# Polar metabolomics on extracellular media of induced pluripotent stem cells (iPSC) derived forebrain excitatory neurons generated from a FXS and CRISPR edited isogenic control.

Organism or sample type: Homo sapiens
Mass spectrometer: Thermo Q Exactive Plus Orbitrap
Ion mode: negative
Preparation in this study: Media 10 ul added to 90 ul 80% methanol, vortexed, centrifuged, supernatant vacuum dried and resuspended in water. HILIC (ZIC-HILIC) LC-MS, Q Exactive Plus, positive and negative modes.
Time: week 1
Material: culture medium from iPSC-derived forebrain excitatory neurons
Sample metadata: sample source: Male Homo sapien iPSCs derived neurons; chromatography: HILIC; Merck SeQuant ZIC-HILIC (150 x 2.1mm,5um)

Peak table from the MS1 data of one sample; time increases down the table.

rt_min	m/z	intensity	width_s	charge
10.48	139.014	2.9e4	12	-
10.50	96.968	2.3e5	60	-
10.50	150.066	2.3e5	45	-
10.50	93.008	2.2e5	23	-
10.50	160.051	2.0e5	23	-
10.50	119.024	1.8e5	15	-
10.50	173.046	1.7e5	15	-
10.50	146.035	1.5e5	15	-
10.50	116.024	1.3e5	31	-
10.50	184.062	1.3e5	15	-
10.50	117.020	1.1e5	17	-
10.50	150.030	1.0e5	36	-
10.50	120.019	9.8e4	23	-
10.50	94.003	9.6e4	23	-
10.50	135.030	8.8e4	36	-
10.50	166.061	8.6e4	28	-
10.50	191.057	8.4e4	23	-
10.50	203.093	8.0e4	13	-
10.50	147.030	7.9e4	13	-
10.50	119.060	7.8e4	16	-
10.50	174.078	7.1e4	45	-
10.50	159.030	7.0e4	16	-
10.50	158.035	6.9e4	22	-
10.50	170.046	6.3e4	15	-
10.50	203.057	6.1e4	22	-
10.50	185.046	5.8e4	23	-
10.50	143.035	5.8e4	22	-
10.50	135.019	5.6e4	28	-
10.50	162.030	5.5e4	36	-
10.50	182.046	5.3e4	23	-
10.50	176.057	4.8e4	29	-
10.50	144.019	4.4e4	6	-
10.50	222.078	4.1e4	10	-
10.50	158.054	3.9e4	13	-
10.50	219.088	3.7e4	15	-
10.50	108.032	3.6e4	19	-
10.50	141.066	3.5e4	28	-
10.50	227.105	3.3e4	9	-
10.50	126.030	3.0e4	10	-
10.50	171.030	2.8e4	6	-
10.53	107.024	2.5e5	23	-
10.53	111.019	2.4e5	81	-
10.53	172.062	2.2e5	23	-
10.53	108.019	2.2e5	31	-
10.53	177.077	1.7e5	15	-
10.53	125.035	1.5e5	23	-
10.53	190.073	1.4e5	15	-
10.53	138.066	1.3e5	68	-
10.53	216.089	1.3e5	15	-
10.53	228.089	1.1e5	12	-
10.53	152.046	9.5e4	39	-
10.53	138.030	9.3e4	41	-
10.53	212.094	9.3e4	23	-
10.53	200.094	8.8e4	23	-
10.53	199.062	8.7e4	16	-
10.53	178.061	8.7e4	13	-
10.53	162.078	8.3e4	23	-
10.53	160.062	8.2e4	36	-
10.53	193.072	8.2e4	29	-
10.53	205.073	7.9e4	29	-
10.53	172.051	7.6e4	13	-
10.53	76.003	7.0e4	9	-
10.53	230.105	6.6e4	12	-
10.53	104.024	6.3e4	10	-
10.53	232.084	6.2e4	12	-
10.53	148.062	6.1e4	28	-
10.53	165.077	6.0e4	16	-
10.53	146.046	5.6e4	6	-
10.53	151.061	5.5e4	13	-
10.53	140.046	5.4e4	38	-
10.53	117.045	5.3e4	7	-
10.53	188.093	5.3e4	22	-
10.53	137.046	5.1e4	12	-
10.53	149.035	5.0e4	28	-
10.53	158.943	4.9e4	39	-
10.53	119.035	4.4e4	9	-
10.53	123.030	4.3e4	17	-
10.53	180.077	4.2e4	16	-
10.53	230.068	4.1e4	12	-
10.53	97.003	4.1e4	10	-
10.53	79.029	4.0e4	29	-
10.53	207.088	3.9e4	7	-
10.53	197.058	3.7e4	13	-
10.53	149.054	3.7e4	26	-
10.53	234.100	3.5e4	4	-
10.53	112.050	3.5e4	20	-
10.53	197.083	3.5e4	17	-
10.53	164.057	3.4e4	6	-
10.53	246.100	3.3e4	14	-
10.53	94.040	3.3e4	20	-
10.53	249.089	3.1e4	12	-
10.53	215.057	3.1e4	22	-
10.53	227.068	3.0e4	6	-
10.53	214.109	3.0e4	6	-
10.53	206.046	3.0e4	7	-
10.55	134.071	8.3e4	41	-
10.55	84.019	4.2e4	7	-
10.55	352.089	4.1e4	12	-
10.55	164.065	3.4e4	12	-
10.55	115.014	3.3e4	9	-
10.55	220.101	2.9e4	54	-
10.58	321.131	7.3e4	15	-
10.58	188.954	4.1e4	51	-
10.58	187.081	3.2e4	12	-
10.58	224.916	3.2e4	34	-
10.58	187.098	2.8e4	45	-
10.60	117.020	8.7e4	7	-
10.60	172.070	3.7e4	25	-
10.60	216.036	2.9e4	13	-
10.62	180.957	8.2e4	55	-
10.62	148.961	5.3e4	58	-
10.62	156.066	3.3e4	32	-
10.62	165.074	3.2e4	9	-
10.65	118.050	2.0e5	164	-
10.65	222.915	7.2e4	55	-
10.65	146.965	6.1e4	35	-
10.65	173.957	4.2e4	51	-
10.65	192.919	4.0e4	36	-
10.65	257.116	3.6e4	15	-
10.67	298.955	3.1e4	10	-
10.70	78.958	1.6e5	60	-
10.70	276.973	4.8e4	13	-
10.72	176.941	3.5e4	38	-
10.72	76.003	3.0e4	9	-
10.72	188.939	2.8e4	7	-
10.77	135.970	4.3e4	124	-
10.80	74.992	1.2e5	19	-
10.80	90.932	4.5e4	70	-
10.80	240.871	4.0e4	35	-
10.82	194.905	1.4e5	28	-
10.82	146.046	3.4e4	15	-
10.82	139.006	3.4e4	18	-
10.82	224.906	3.3e4	9	-
10.84	88.987	2.2e5	12	-
10.84	158.934	1.1e5	10	-
10.84	192.910	5.8e4	9	-
10.84	135.019	4.4e4	9	-
10.84	165.040	4.3e4	51	-
10.84	238.870	3.5e4	34	-
10.84	98.035	3.2e4	6	-
10.84	265.148	2.9e4	26	-
10.84	149.054	2.9e4	9	-
10.85	252.915	1.3e5	6	-
10.87	332.969	7.9e4	6	-
10.87	191.019	7.0e4	6	-
10.87	260.873	4.4e4	7	-
10.87	320.828	3.4e4	4	-
10.87	270.926	3.4e4	4	-
10.87	220.084	3.1e4	7	-
10.89	352.959	2.1e5	7	1
10.89	79.956	1.2e5	6	-
10.89	158.054	2.9e4	15	-
10.90	352.824	4.1e4	19	-
10.92	216.897	6.3e4	19	-
10.92	175.936	5.5e4	18	-
10.94	96.954	9.8e4	6	-
10.94	96.949	8.8e4	6	-
10.94	238.879	5.6e4	20	-
10.94	132.039	5.0e4	7	-
10.94	218.068	3.8e4	10	-
10.94	144.019	3.0e4	7	-
10.94	72.008	2.9e4	26	-
10.94	219.175	2.8e4	20	-
10.95	570.742	3.6e4	15	-
10.97	195.926	1.7e5	13	-
10.97	259.839	8.6e4	15	-
10.97	314.877	6.4e4	12	-
10.97	232.883	3.4e4	20	-
10.97	434.826	2.9e4	13	-
10.99	176.916	2.3e5	13	-
10.99	330.842	1.9e5	14	-
10.99	456.809	1.2e5	15	1
10.99	316.861	5.9e4	12	-
10.99	315.865	4.2e4	10	-
10.99	112.050	3.1e4	6	-
11.01	236.883	1.8e5	11	-
11.01	218.905	1.2e5	18	-
11.01	254.894	1.1e5	10	-
11.01	91.039	3.8e4	45	-
11.01	117.054	3.6e4	16	-
11.01	119.035	2.9e4	12	-
11.02	314.865	1.8e5	13	-
11.02	434.813	8.6e4	13	1
11.02	576.759	3.4e4	15	-
11.02	332.838	2.9e4	12	-
11.04	121.028	2.3e5	74	-
11.04	138.970	2.1e5	18	-
11.04	96.928	1.4e5	12	-
11.04	96.989	1.1e5	15	-
11.04	450.791	8.6e4	14	-
11.04	194.919	6.7e4	9	-
11.04	117.045	3.3e4	13	-
11.04	213.186	3.3e4	58	-
11.04	199.133	3.0e4	9	-
11.06	96.956	2.1e5	6	-
11.06	158.046	1.4e5	9	-
11.06	183.067	1.1e5	6	-
11.06	199.062	9.3e4	6	-
11.06	117.019	9.0e4	7	-
11.06	196.885	9.0e4	18	-
